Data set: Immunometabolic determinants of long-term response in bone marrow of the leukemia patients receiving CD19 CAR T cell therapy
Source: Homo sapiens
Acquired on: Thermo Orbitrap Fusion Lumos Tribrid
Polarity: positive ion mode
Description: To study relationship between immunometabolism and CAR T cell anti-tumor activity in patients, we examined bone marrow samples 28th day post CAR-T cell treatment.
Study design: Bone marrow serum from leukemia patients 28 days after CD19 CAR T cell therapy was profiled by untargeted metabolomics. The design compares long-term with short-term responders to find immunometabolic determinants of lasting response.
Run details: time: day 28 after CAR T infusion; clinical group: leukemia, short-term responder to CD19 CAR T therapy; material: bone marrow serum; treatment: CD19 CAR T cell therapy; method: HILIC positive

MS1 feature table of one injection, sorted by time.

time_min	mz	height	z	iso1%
0.89	223.064	1.5e6	-	-
0.89	473.318	1.2e6	-	-
0.89	554.176	1.2e6	-	-
0.89	248.059	1.1e6	-	-
0.89	654.332	1.0e6	1	37
0.89	628.194	8.7e5	-	-
0.89	445.120	8.4e5	1	36
0.89	506.339	6.1e5	-	-
0.89	617.513	5.7e5	1	39
0.89	338.277	5.3e5	-	-
0.89	281.051	4.5e5	-	-
0.89	299.062	4.3e5	-	-
0.89	171.149	4.2e5	-	-
0.89	311.258	3.9e5	-	-
0.89	138.091	3.3e5	-	-
0.89	320.700	2.6e5	-	-
0.89	322.078	2.4e5	-	-
0.89	619.528	1.9e5	-	-
0.89	383.101	1.7e5	-	-
0.89	346.277	1.7e5	-	-
0.90	431.352	1.6e6	1	31
0.90	416.365	1.6e6	-	-
0.90	447.383	1.6e6	1	30
0.90	124.087	1.5e6	-	-
0.90	332.872	8.3e5	3	39
0.90	139.123	7.0e5	-	-
0.90	498.804	6.9e5	-	-
0.90	297.083	6.7e5	-	-
0.90	484.254	5.3e5	1	37
0.90	565.403	3.6e5	-	-
0.90	395.206	3.2e5	-	-
0.90	416.264	3.1e5	-	-
0.90	305.269	2.8e5	-	-
0.90	463.378	2.4e5	-	-
0.90	379.174	2.1e5	-	-
0.91	186.022	1.7e6	-	-
0.91	445.368	1.6e6	-	-
0.91	357.215	1.0e6	-	-
0.91	352.357	7.9e5	-	-
0.91	566.411	6.6e5	-	-
